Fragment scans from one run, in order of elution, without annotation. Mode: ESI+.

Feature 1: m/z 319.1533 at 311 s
over 60%: 240.2027,239.1989. 25 to 60%: 302.2004,235.1400,179.0718. 5 to 25%: 278.1887,221.1136,133.0927,111.1137,95.0879.

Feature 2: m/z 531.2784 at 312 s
over 60%: 531.2723,119.0841. 5 to 25%: 397.1985,317.1821,263.1178,259.2025,227.1225,145.0522,109.0670,91.0539.

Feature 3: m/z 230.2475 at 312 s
over 60%: 230.2449. 25 to 60%: 212.2356. 5 to 25%: 215.2247,212.1999,99.1108. up to 5%: 202.2100.

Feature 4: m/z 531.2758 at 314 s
over 60%: 118.0839. 25 to 60%: 415.2064,119.0853. 5 to 25%: 263.1255,229.1604,203.1063,171.1372,144.0709,117.8464,97.0620.

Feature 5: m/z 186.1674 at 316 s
over 60%: 128.1082. 25 to 60%: 186.1690,169.0847,126.0889,114.0881. 5 to 25%: 170.1519,170.0455,167.1121,127.0725.

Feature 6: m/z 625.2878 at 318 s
over 60%: 625.2846,622.0286,527.3168,445.3122. 25 to 60%: 623.0280,528.3206,446.3211. 5 to 25%: 529.3140,394.0049,269.1422.

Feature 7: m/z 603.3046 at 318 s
over 60%: 225.0073,143.0312. 25 to 60%: 603.3096,463.1494,357.0850,313.0556,251.1476,177.1073,133.0833,107.0684.

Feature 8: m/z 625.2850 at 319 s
over 60%: 625.2834,622.0236,527.3166,445.3112. 25 to 60%: 623.0336,528.3207. 5 to 25%: 546.3210,540.0167,446.3110,387.1677.

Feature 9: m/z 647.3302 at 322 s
over 60%: 647.3334,385.1594,327.2016,313.0605,225.0066,143.0318. 25 to 60%: 349.1252,273.2433,195.1373,167.1114.

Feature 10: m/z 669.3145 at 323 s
over 60%: 669.3126,571.3430,489.3385. 25 to 60%: 572.3448,490.3421. 5 to 25%: 666.4119,589.3584,345.2037,321.1898,125.0931.

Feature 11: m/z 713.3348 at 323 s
over 60%: 713.3420,615.3675,533.3608. 25 to 60%: 633.3864,616.3698. 5 to 25%: 617.3826,587.3621,535.3550,534.3709,99.0473.

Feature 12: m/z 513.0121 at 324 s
over 60%: 206.9826. 25 to 60%: 435.0064,359.0014,282.9951. 5 to 25%: 511.0134,437.0033,360.9973,229.1432,175.1155,89.0650.

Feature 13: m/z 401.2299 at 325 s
over 60%: 261.2438,107.0690. 25 to 60%: 341.1964,187.0300. 5 to 25%: 361.1757,305.2756,163.0768,160.9921,133.0887,88.1105.

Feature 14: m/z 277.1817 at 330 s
over 60%: 277.1793,253.1458,209.1523,123.1143,109.0997,97.0936,95.0828,81.0689. 25 to 60%: 175.1477,135.1154.

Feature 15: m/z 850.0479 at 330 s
over 60%: 807.9991. 25 to 60%: 850.0479. 5 to 25%: 809.0099,675.9857. up to 5%: 695.9949,655.9965,543.9633,431.9499,339.9378,236.9672.

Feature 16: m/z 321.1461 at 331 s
over 60%: 321.1454. 5 to 25%: 319.2221,296.2024,295.2024,279.2419,278.1851,261.0398,215.1466,183.1019,159.1169.

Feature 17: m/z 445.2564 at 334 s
over 60%: 305.2675. 25 to 60%: 306.2745. 5 to 25%: 351.1523,228.1245,213.0475,195.1258,177.1132,113.1362,99.1150,95.0488.

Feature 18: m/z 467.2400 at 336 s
over 60%: 327.2501. 25 to 60%: 407.2064. 5 to 25%: 429.1958,408.2086,328.2539. up to 5%: 425.1693,361.2258,328.2123,229.1517,100.0413.

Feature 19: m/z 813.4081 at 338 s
over 60%: 429.1887. 25 to 60%: 733.4539,327.2520. 5 to 25%: 734.4557,517.2394,473.2148,431.1749,430.1875,407.2096,328.2589.

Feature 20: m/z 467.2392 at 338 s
over 60%: 327.2502. 25 to 60%: 407.2095. 5 to 25%: 424.1766,408.2078,387.2555,386.2883,328.2544,317.1996,161.1145,121.0664.

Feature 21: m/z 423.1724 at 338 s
over 60%: 327.2517. 25 to 60%: 423.1714,407.2091,361.2260,343.2260,328.2560. 5 to 25%: 408.2165,326.2690,309.0920,247.1554.

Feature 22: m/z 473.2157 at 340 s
over 60%: 473.2151. 5 to 25%: 393.3184,319.1323. up to 5%: 415.2681,369.2678,261.1344,239.1531,199.1660,184.0735,129.0527.

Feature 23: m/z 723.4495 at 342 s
over 60%: 723.4493. up to 5%: 721.4162,720.9913,720.4995,467.1942,415.3086,310.8941,288.9492,211.1359,210.9386.

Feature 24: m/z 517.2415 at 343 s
over 60%: 517.2422. up to 5%: 459.2917,437.3414,437.2784,413.2875,397.2913,349.2391,283.1780,227.2016,133.0848.

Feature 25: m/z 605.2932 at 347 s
over 60%: 605.2933. 5 to 25%: 525.4009,485.3416. up to 5%: 526.4031,486.3530,371.2224,287.2587,265.0989,177.1120,133.0866.

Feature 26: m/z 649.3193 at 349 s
over 60%: 649.3205. 25 to 60%: 569.4251. 5 to 25%: 570.4274,529.3723,415.2490. up to 5%: 530.3671,287.2572,221.1357,177.1118,133.0858.

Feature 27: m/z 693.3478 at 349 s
over 60%: 693.3448. 5 to 25%: 614.4488,613.4516,573.3936. up to 5%: 615.4563,593.4091,574.4022,337.1047,287.2526,133.0841.

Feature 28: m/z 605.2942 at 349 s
over 60%: 605.2944,525.3964. 25 to 60%: 526.4034. 5 to 25%: 527.4073,485.3388,371.2278,265.1611,177.1149,133.0866,99.0422.

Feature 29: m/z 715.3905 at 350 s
over 60%: 635.4335. 25 to 60%: 636.4374. 5 to 25%: 637.4458,421.3397,381.1682.

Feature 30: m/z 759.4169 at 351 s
over 60%: 679.4600,421.3392. 25 to 60%: 680.4659,422.3424. 5 to 25%: 757.4642,681.4825,318.2747,296.2971. up to 5%: 423.3495,400.3584.

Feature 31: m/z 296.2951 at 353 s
over 60%: 281.1358,257.2396,237.2244,219.2139,119.0847. 25 to 60%: 265.0144,239.2359,179.1246. 5 to 25%: 275.7357,123.9809.

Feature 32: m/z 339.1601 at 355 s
over 60%: 339.1577. 25 to 60%: 337.1012. 5 to 25%: 322.0757,319.1880,272.1690,253.1832,203.1436,142.9340,103.0571,97.0975.

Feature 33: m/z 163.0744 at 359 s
over 60%: 163.0744. 25 to 60%: 105.0298. 5 to 25%: 106.0378.

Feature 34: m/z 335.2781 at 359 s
over 60%: 195.1222. 25 to 60%: 288.1973,277.1836,271.2076,233.1964,229.2097,222.1106,206.9969,177.1213,133.0833.

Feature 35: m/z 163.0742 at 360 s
over 60%: 163.0761. 5 to 25%: 146.0781.

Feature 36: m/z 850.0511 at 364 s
over 60%: 807.9998. 25 to 60%: 850.0479. 5 to 25%: 809.0029,675.9870,563.9667,543.9608,431.9460. up to 5%: 319.9362,247.9416,245.9317.

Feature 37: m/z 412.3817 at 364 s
over 60%: 412.3765. 25 to 60%: 310.3107,255.2307. 5 to 25%: 393.3328,361.1252,312.2793,297.1984,295.2213,275.0865,272.2670.

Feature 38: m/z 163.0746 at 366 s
over 60%: 163.0752. 5 to 25%: 105.0328.

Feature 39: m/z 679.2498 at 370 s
over 60%: 365.1339. 25 to 60%: 366.1387,337.1048. 5 to 25%: 677.4376,335.2154. up to 5%: 402.2230,337.2373,221.1407,214.1295,133.0847.

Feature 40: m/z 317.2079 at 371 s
over 60%: 317.2054. 5 to 25%: 302.1985,295.8684,263.2293,243.2151,215.0180,150.0611,149.0571,95.0887. up to 5%: 297.2075.

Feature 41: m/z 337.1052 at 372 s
over 60%: 337.1075. 5 to 25%: 335.2179,321.2403,320.2227,277.2184,276.0464,214.1075,117.0890,81.0676. up to 5%: 83.0827.

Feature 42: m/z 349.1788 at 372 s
over 60%: 349.1831. 5 to 25%: 331.2008,201.1636,195.1218,179.0730,178.0893,160.0679,144.9597,97.1026. up to 5%: 294.2182.

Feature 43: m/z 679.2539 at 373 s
over 60%: 365.1351. 25 to 60%: 337.1017. 5 to 25%: 366.1350,338.1035,164.9207. up to 5%: 575.3414,245.0120,227.1993,196.1505,191.0978.

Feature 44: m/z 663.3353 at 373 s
over 60%: 663.3345. 25 to 60%: 365.1366. 5 to 25%: 661.4089,585.4520,544.3893,543.3792,367.1445,366.1366,364.1758,281.2458.

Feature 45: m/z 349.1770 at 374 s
over 60%: 349.1786. 5 to 25%: 347.2603,333.2721,325.0589,324.2318,307.1029,287.2471,273.2157,265.1476,95.0839.

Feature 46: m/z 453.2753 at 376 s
over 60%: 227.1999. 5 to 25%: 453.2791,228.2012,177.1102,133.0849,109.1043. up to 5%: 229.2031,221.1366,197.1242,184.1817.

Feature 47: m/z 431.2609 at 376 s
over 60%: 227.2002. 5 to 25%: 431.2620,228.2056,177.1106,133.0854. up to 5%: 411.1534,95.0857.

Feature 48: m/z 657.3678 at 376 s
over 60%: 227.1991. 5 to 25%: 657.3723,642.4542,641.4542,349.1764,297.1846,240.2417,228.2056,190.0989,85.0973.

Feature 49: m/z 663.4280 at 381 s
over 60%: 663.4267. up to 5%: 661.4388,483.3697,463.2517,419.2296,363.1703,353.1778,246.9912,184.0750,133.0849.

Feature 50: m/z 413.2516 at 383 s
over 60%: 413.2511. 5 to 25%: 334.3072,333.2970,151.0983. up to 5%: 311.2969,178.1245,173.9949,153.0924,150.1006,133.0882.

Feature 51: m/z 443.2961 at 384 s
over 60%: 443.2991. 5 to 25%: 422.1738,395.3252,383.1827,343.2592,323.2642,252.0655,137.1294,125.0996,93.0718.

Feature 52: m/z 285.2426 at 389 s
over 60%: 267.1878,227.1976,165.0955,91.0661,89.0638. 25 to 60%: 283.1515,182.1552,157.1033,143.1067,142.0917.

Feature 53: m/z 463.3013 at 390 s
over 60%: 463.3035. 25 to 60%: 265.1644. 5 to 25%: 461.2971,445.3282,428.3201,346.2086,239.1789,219.1816,133.0850,89.0602.

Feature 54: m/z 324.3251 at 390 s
over 60%: 293.2102. 25 to 60%: 123.0833,97.0379. 5 to 25%: 297.1036,289.0988,247.2390,214.0971,179.1049,133.1009,95.0450.

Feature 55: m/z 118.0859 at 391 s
over 60%: 118.0848. 5 to 25%: 117.1011,117.0683.

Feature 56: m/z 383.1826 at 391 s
over 60%: 383.1822. 25 to 60%: 107.0667. 5 to 25%: 336.2506,325.2245,323.2461,295.1182,293.2190,211.1261,173.1230,137.0970.

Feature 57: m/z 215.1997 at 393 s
over 60%: 215.1975. 25 to 60%: 129.0869. 5 to 25%: 213.1895,155.0948,127.1093,111.1136,101.0615,97.1000,97.0664,95.0848.

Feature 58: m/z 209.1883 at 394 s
over 60%: 191.1777. 25 to 60%: 192.1825. 5 to 25%: 165.1282.

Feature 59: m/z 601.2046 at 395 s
over 60%: 601.2054. 5 to 25%: 479.1612,413.3008,390.2307,381.0974,250.1750,206.0939,177.1156,165.0922,117.0913.

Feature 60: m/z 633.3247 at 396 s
over 60%: 633.3246. 5 to 25%: 631.4235,513.3754. up to 5%: 631.3101,553.4286,509.2155,411.3663,380.2953,213.1826,169.1222.

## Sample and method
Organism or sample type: Homo sapiens
Instrument: maXis
Preparation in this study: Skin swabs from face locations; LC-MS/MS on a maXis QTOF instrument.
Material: facial skin swab
Treatment: Colgate facial cleanser
Time: day 1, 0 hours after first use
Study: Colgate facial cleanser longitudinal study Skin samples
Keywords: Facial cleanser, skin, temporal
MassIVE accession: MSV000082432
